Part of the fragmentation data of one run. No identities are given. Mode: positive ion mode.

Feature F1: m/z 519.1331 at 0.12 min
101.056,13 107.966,100 131.904,18
146.980,30 158.963,66 162.932,17
164.919,38 166.805,14 184.072,45
217.789,16 230.159,14 291.238,13
340.016,16 356.180,14 364.864,40
377.261,16 411.275,16 445.147,15
446.859,16 463.079,14 471.080,16
472.247,17 490.100,20 491.082,34
515.675,14

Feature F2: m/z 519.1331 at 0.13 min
246.976,10 281.032,13 364.844,7
379.819,6 382.882,41 383.896,18
404.846,24 405.819,9 418.167,9
419.243,8 422.880,38 423.956,8
433.789,60 434.867,15 445.063,8
447.033,10 455.952,23 456.969,14
459.076,33 460.105,13 460.935,8
473.260,12 474.219,7 475.055,24
475.953,12 477.945,14 483.141,9
484.162,9 491.161,10 500.409,29
501.084,100 501.989,42 503.124,45
507.395,21 508.260,8 510.080,18

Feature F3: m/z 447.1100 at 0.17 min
91.057,9 119.086,6 149.021,11
149.043,35 150.044,6 151.040,13
158.963,9 167.054,8 174.936,16
175.033,5 187.095,7 212.853,4
221.044,3 225.042,8 257.137,4
261.071,38 325.990,5 326.983,9
328.873,6 341.014,7 342.019,6
343.012,49 359.026,13 360.025,16
361.023,100 389.116,6 400.467,4

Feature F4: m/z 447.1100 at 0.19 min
99.089,1 141.074,3 148.978,2
174.877,3 261.185,1 289.123,5
307.103,2 310.869,2 333.018,1
343.032,4 387.164,2 403.150,1
405.934,1 411.106,3 415.343,1
416.249,4 428.335,5 429.246,12
430.183,5 431.098,100 437.793,2

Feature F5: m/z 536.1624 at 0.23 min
91.057,2 149.044,45 167.054,14
184.071,2 221.082,11 223.062,9
225.041,4 239.093,6 281.049,67
283.027,2 299.059,100 326.963,4
341.015,8 344.973,25 355.068,1
359.025,15 415.033,38 520.915,2

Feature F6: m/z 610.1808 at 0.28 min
91.057,3 149.044,13 167.054,4
184.071,2 221.082,26 225.040,2
239.093,14 266.996,2 268.976,3
281.049,12 285.007,37 299.059,20
344.973,5 355.067,100 359.025,1
400.982,9 415.034,8 418.992,6
425.322,1 489.045,1

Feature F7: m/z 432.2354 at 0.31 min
98.984,100 119.085,1 133.085,2
208.952,13 209.955,2 210.949,18
212.947,1 312.293,1 320.916,1
322.918,1 344.014,2 361.025,1
362.025,4 414.077,8

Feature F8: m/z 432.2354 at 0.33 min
98.940,2 119.095,2 120.052,2
135.084,3 172.129,2 183.916,2
208.865,8 209.805,2 210.922,13
212.927,2 296.207,2 312.293,2
318.884,19 319.873,7 320.884,100
321.892,16 322.879,70 324.107,2
334.219,2 339.183,2 341.950,7
342.962,13 344.044,19 344.965,3
372.203,2 373.276,1 386.249,2
388.205,3 396.236,3 397.114,5
403.099,1 414.095,39 415.173,52
415.860,2 422.673,1 423.483,5

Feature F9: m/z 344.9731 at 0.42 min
171.098,2 175.140,2 185.037,3
189.056,2 199.100,5 203.089,2
213.079,9 217.269,3 227.207,5
231.117,4 233.076,6 241.205,2
245.059,3 253.198,2 254.919,2
257.121,2 271.087,3 281.166,2
283.089,3 284.178,2 285.076,4
288.237,2 298.279,2 299.186,5
300.146,2 301.187,5 303.066,2
309.133,9 310.140,2 313.209,2
315.087,2 317.147,5 326.140,21
327.158,100 328.100,9 329.012,4

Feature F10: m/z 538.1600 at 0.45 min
184.019,5 281.032,6 282.029,4
283.003,9 353.259,4 407.104,2
433.152,4 451.159,3 465.413,3
475.230,4 476.388,4 477.270,3
478.308,4 492.507,3 493.319,6
494.259,11 495.274,3 501.067,4
502.270,9 503.235,9 504.224,3
505.115,26 506.401,2 510.274,3
515.584,6 516.625,5 519.254,33
520.254,77 521.139,100 521.928,5
525.571,3 526.562,12 528.111,6
529.016,27 529.870,16 532.183,5

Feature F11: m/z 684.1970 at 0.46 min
91.056,3 133.085,5 136.886,3
149.043,27 167.054,6 184.071,9
193.165,4 221.082,27 223.063,4
225.041,25 239.093,16 281.048,12
285.007,19 299.060,14 341.015,55
355.015,3 355.067,52 359.025,100
375.784,4 400.981,9 403.334,4
418.992,10 429.085,18 460.972,3
471.161,3 482.758,4 640.257,3
666.283,5 681.607,4

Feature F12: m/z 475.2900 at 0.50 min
339.290,3 356.955,3 359.172,3
361.095,2 363.120,12 377.209,4
385.254,2 393.152,4 403.272,3
411.346,2 413.313,5 415.183,9
416.198,15 419.186,100 421.257,2
429.221,3 430.472,3 431.213,13
432.397,2 433.270,4 439.217,11
440.105,5 446.239,3 447.224,5
448.657,4 452.912,5 453.839,3
455.951,3 457.231,92 458.197,25
459.173,2 461.230,2 466.052,18
466.848,20 468.916,5 469.778,2

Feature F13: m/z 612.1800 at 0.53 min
220.989,4 355.060,28 356.056,21
357.038,54 418.911,5 444.280,8
445.518,4 498.256,4 499.289,9
538.258,4 541.273,5 550.346,5
551.310,6 552.368,10 559.378,6
566.426,5 567.329,7 568.330,14
575.439,7 576.392,13 577.309,15
579.123,4 583.599,5 584.320,7
585.187,5 586.365,4 589.845,5
590.714,7 593.289,34 594.355,100
595.260,39 600.687,51 602.087,9
603.037,25 603.855,13 605.371,5

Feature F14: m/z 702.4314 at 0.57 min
309.256,3 364.373,4 517.284,5
583.391,3 597.061,4 604.425,5
605.608,3 615.276,6 617.440,3
640.338,6 641.235,5 642.289,8
644.309,3 649.365,8 650.261,4
656.294,5 658.346,19 659.262,4
666.353,13 667.452,16 671.931,8
672.698,4 674.181,6 675.163,3
676.007,3 680.237,4 680.991,3
684.398,89 685.373,57 686.012,12
689.665,11 690.759,4 693.792,100
694.427,21 695.578,4 696.663,3

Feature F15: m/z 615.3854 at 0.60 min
358.106,5 359.033,4 415.183,4
500.991,4 502.303,4 510.507,4
517.422,4 518.502,5 535.258,4
544.416,5 547.973,4 553.456,5
555.382,9 557.396,4 571.297,17
572.327,12 579.431,11 580.309,9
584.079,4 584.873,5 585.750,4
586.570,3 588.537,3 592.773,5
593.683,11 596.242,4 597.378,100
598.329,58 599.190,6 600.119,4
601.128,5 603.534,4 604.452,5
606.196,50 606.909,18 607.560,7

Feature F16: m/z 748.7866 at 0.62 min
184.072,6 364.216,6 463.408,5
549.487,9 560.606,8 563.518,13
605.578,8 647.336,5 650.472,10
651.551,11 663.372,7 670.246,7
686.488,6 687.417,6 688.505,6
689.468,11 690.393,6 695.226,14
704.227,18 705.374,18 712.453,17
713.506,23 714.545,9 720.188,9
721.233,5 722.384,6 726.079,8
729.154,7 730.408,88 731.390,100
732.465,18 737.160,29 737.883,14
739.067,9 740.103,25 742.118,7

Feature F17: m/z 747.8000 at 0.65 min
184.095,5 407.311,4 490.725,4
560.412,4 606.609,8 611.635,5
647.631,5 649.568,13 650.517,5
676.759,9 685.744,11 686.477,7
687.345,9 688.363,7 691.015,4
702.866,11 703.519,16 704.389,15
711.547,6 712.456,13 717.624,4
720.070,7 720.858,5 724.876,6
725.824,5 727.851,7 729.407,74
730.427,100 731.365,18 732.597,6
734.403,9 735.439,10 737.625,4
738.795,29 739.506,16 740.149,8

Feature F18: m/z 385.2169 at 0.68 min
163.069,4 185.013,3 213.172,3
227.117,7 231.004,3 241.164,7
247.265,15 251.155,3 255.137,4
257.134,4 259.203,3 271.115,4
273.188,5 279.300,3 282.220,6
285.155,6 287.162,3 289.254,5
295.154,4 297.210,3 303.190,3
311.068,4 323.196,4 325.123,10
327.131,3 331.157,3 339.217,6
341.096,8 342.055,4 349.216,12
357.259,18 363.373,5 367.125,100
368.129,23 376.010,13 376.916,6

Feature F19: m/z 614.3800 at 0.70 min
271.219,5 309.312,4 355.141,8
356.122,7 357.049,24 358.128,27
359.005,19 360.141,6 415.228,8
469.490,4 472.223,5 477.379,7
482.389,5 488.473,6 517.394,5
527.349,6 542.211,7 554.443,12
561.452,5 570.290,18 571.403,5
578.263,10 579.329,18 584.222,8
586.058,6 588.760,8 591.785,7
593.894,9 595.653,10 596.359,99
597.345,100 598.148,6 602.055,22
603.303,12 604.702,15 605.875,82

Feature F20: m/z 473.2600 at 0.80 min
243.118,5 255.133,3 287.087,4
296.173,4 328.284,4 330.285,4
333.262,4 340.180,5 349.167,4
354.190,5 373.274,4 375.237,3
389.300,4 394.097,4 397.304,5
399.294,7 400.157,3 401.122,5
411.316,3 413.219,21 416.269,9
417.266,14 419.304,4 427.398,7
429.161,17 430.177,4 431.176,9
437.248,17 438.131,5 445.304,5
451.084,13 455.200,100 456.237,31
457.082,4 464.229,17 465.104,23

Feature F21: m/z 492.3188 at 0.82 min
254.184,4 280.168,4 300.240,5
310.231,6 326.173,6 339.419,5
349.038,4 349.804,3 351.296,4
358.230,5 381.075,5 385.035,6
405.364,5 417.349,3 419.450,7
423.376,5 432.277,6 433.224,7
435.069,9 436.309,11 439.383,11
445.376,4 446.194,8 447.239,5
448.150,17 451.216,3 456.250,10
457.185,16 461.262,7 464.253,11
469.521,7 470.311,8 474.128,100
475.236,69 476.198,6 479.675,7

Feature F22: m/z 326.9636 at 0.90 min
95.085,4 96.995,1 98.983,65
109.100,3 120.047,1 123.115,1
133.085,1 142.157,1 147.047,1
153.068,3 174.991,16 175.076,1
214.762,1 229.098,1 233.035,6
251.046,2 251.204,1 267.070,1
285.007,3 308.059,3 309.062,2
309.221,1 311.938,2 326.961,100

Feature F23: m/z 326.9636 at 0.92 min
89.062,1 123.035,1 133.103,5
173.109,1 174.945,7 177.041,4
195.165,1 197.046,1 211.124,1
213.197,1 221.179,2 227.038,1
235.176,3 239.147,2 240.097,1
241.244,1 250.942,100 251.780,2
253.132,5 257.164,1 265.093,3
266.009,1 267.200,5 269.208,1
270.116,1 271.165,3 281.202,2
283.227,5 291.268,1 296.893,2
299.097,3 308.212,8 309.151,30
310.031,4 318.157,4

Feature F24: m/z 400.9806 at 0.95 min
199.082,7 201.189,10 213.213,5
227.078,8 256.315,4 257.252,6
271.340,5 275.256,4 281.329,5
282.303,5 283.248,12 295.073,4
299.222,13 300.205,32 301.187,19
311.387,10 313.133,5 327.145,8
329.110,5 329.819,4 339.149,8
341.070,15 345.240,6 354.332,8
355.233,10 356.995,10 358.334,9
359.154,7 364.280,9 365.225,11
382.244,21 383.225,100 384.215,17
386.071,20 391.975,16 392.695,10

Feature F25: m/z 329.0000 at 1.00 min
97.078,5 99.105,2 111.134,3
121.024,4 125.056,2 131.036,5
135.024,3 145.083,3 147.134,2
148.973,3 171.136,2 174.945,8
176.997,5 185.081,4 187.025,3
199.120,3 201.248,3 215.104,8
227.092,3 229.095,10 233.196,2
237.232,2 249.259,2 250.958,43
252.936,84 254.034,2 255.245,4
269.180,4 273.126,3 285.106,2
287.162,2 293.149,6 310.254,4
311.212,100 312.231,4 320.344,2

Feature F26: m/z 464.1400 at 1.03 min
171.180,31 184.977,25 320.111,25
370.990,28 404.937,100 447.031,27

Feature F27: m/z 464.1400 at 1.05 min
122.944,5 159.035,4 185.070,4
197.057,8 267.133,3 315.310,3
317.968,4 339.366,7 343.032,6
348.323,4 353.127,3 354.176,4
375.858,8 383.211,3 385.145,4
397.068,3 402.175,6 404.188,11
405.173,4 407.213,6 410.370,3
418.768,6 420.212,11 428.270,8
429.233,12 433.935,10 436.133,8
440.846,4 441.905,12 445.371,8
446.136,100 447.081,78 447.693,4
453.103,8 455.005,32 455.812,6

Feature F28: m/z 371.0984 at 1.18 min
129.040,7 132.982,1 146.957,7
177.113,1 241.156,9 259.123,33
265.152,1 268.270,3 327.120,2
329.358,1 343.082,1 352.345,2
353.176,12 355.026,100 362.824,1

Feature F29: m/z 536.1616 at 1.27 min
91.057,2 147.064,1 149.044,47
167.054,14 221.082,10 223.062,10
225.041,3 239.093,6 281.049,68
283.028,2 297.078,2 299.059,100
326.962,4 341.015,7 344.973,26
355.067,2 359.025,15 415.033,37
503.096,1 520.914,7

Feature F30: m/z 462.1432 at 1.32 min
137.058,2 161.034,1 262.262,1
265.212,2 276.139,1 290.339,1
312.801,1 341.250,1 345.252,3
347.270,1 354.268,2 355.230,2
362.368,1 388.217,1 390.464,1
400.028,2 401.299,1 403.036,3
416.241,2 417.274,5 418.310,7
419.256,2 421.238,1 424.813,1
426.337,4 427.354,4 429.403,1
431.138,2 433.309,3 434.267,4
443.347,3 444.218,30 445.135,100
446.192,2 452.889,9 453.823,5

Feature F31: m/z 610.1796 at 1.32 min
91.057,3 149.044,12 167.054,3
221.083,27 225.040,2 239.093,13
266.994,2 268.977,3 281.049,13
285.008,35 299.060,19 339.035,1
344.974,6 355.067,100 359.026,1
373.078,1 400.982,10 415.033,8
418.992,6 425.323,5

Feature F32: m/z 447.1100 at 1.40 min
141.037,2 289.168,2 293.258,1
341.077,1 342.933,4 373.114,1
385.364,1 387.239,1 391.182,1
403.276,3 405.049,1 411.263,2
412.135,1 416.245,4 428.248,3
429.174,17 430.289,10 431.068,100
431.917,2 433.031,1 438.104,2
438.855,2

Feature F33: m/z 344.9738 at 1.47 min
217.203,2 233.121,6 241.223,1
245.084,2 247.211,1 251.135,1
262.781,2 267.164,1 283.211,2
285.157,1 287.343,1 291.161,2
299.053,1 299.944,1 301.176,3
303.027,1 309.228,2 313.253,3
314.980,3 317.169,4 320.761,1
326.186,9 327.126,100 328.143,8
328.917,15

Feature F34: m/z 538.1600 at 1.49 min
281.079,8 282.033,4 282.990,11
339.370,4 353.328,4 433.302,4
495.267,1 502.323,1 503.301,2
504.226,1 505.110,32 515.582,2
519.420,5 520.234,23 521.156,100
522.021,3 522.935,2 528.526,1
529.266,4

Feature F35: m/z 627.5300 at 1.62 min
187.021,2 203.238,3 221.206,4
269.192,5 287.332,2 309.295,2
341.271,100 342.374,5 395.451,2
441.444,2 442.435,5 529.437,3
530.438,2 551.834,2 555.367,2
563.301,2 581.523,2 583.349,9
584.318,6 586.255,2 591.266,4
592.314,3 593.316,2 597.432,3
599.508,3 601.199,2 604.893,2
606.349,3 609.348,30 610.326,20
611.239,4 615.759,38 616.489,3
617.579,4 618.261,3 618.877,4

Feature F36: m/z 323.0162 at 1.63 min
98.983,2 175.001,1 251.031,3
295.021,5 296.025,1 304.021,12
305.025,4 305.134,1 323.015,100

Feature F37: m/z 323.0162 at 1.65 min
161.030,3 173.035,3 176.026,3
185.111,4 185.943,3 187.095,3
193.147,3 199.017,3 200.797,3
207.057,3 209.027,7 211.014,11
211.871,3 213.056,6 225.182,2
235.283,3 249.057,4 250.868,2
253.080,5 260.056,3 261.179,3
263.192,13 267.108,7 269.111,4
277.174,5 279.124,9 281.219,2
287.173,9 288.005,15 295.022,4
304.122,16 305.155,100 306.095,18
309.100,3 314.365,5 315.203,3

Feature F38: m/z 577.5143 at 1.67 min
151.137,7 239.269,30 247.153,14
265.307,29 293.245,7 313.218,8
321.333,14 323.080,8 477.305,9
479.371,24 497.308,10 502.325,9
503.466,14 506.306,8 511.876,9
515.465,9 517.312,13 518.597,10
519.316,7 531.446,13 533.197,14
534.173,20 535.083,11 541.464,16
542.270,19 543.046,18 547.113,18
549.437,14 557.308,7 559.292,71
560.210,100 561.098,58 566.033,63
566.831,10 568.733,50 569.409,26

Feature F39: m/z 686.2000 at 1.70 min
207.099,4 221.071,3 269.009,3
281.105,5 341.063,12 342.054,4
343.032,11 355.021,12 356.133,9
357.083,16 361.064,5 429.107,45
430.104,36 431.101,100 500.354,3
501.459,7 523.565,6 554.434,4
558.403,3 585.370,5 588.481,5
597.407,4 599.531,3 624.421,6
642.237,9 644.376,4 645.866,5
651.325,4 655.564,5 659.641,5
668.110,36 668.772,11 669.402,23
674.342,54 675.233,7 676.818,5

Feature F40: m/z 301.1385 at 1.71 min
139.032,3 146.955,3 212.051,3
238.063,3 240.230,13 272.079,3
273.886,3 283.167,5 301.139,100

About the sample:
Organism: Homo sapiens
Instrument: LTQ Orbitrap Velos
Study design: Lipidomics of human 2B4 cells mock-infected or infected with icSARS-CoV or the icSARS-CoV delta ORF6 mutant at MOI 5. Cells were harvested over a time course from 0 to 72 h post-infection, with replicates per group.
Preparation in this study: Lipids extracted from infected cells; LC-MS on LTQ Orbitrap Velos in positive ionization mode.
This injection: dose: MOI 5; time: 36 h post-infection; material: cells; treatment: icSARS-CoV infection; strain: 2B4; method: lipidomics, positive ionization, LTQ Orbitrap Velos
Project: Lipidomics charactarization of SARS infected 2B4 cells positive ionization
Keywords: proteomics
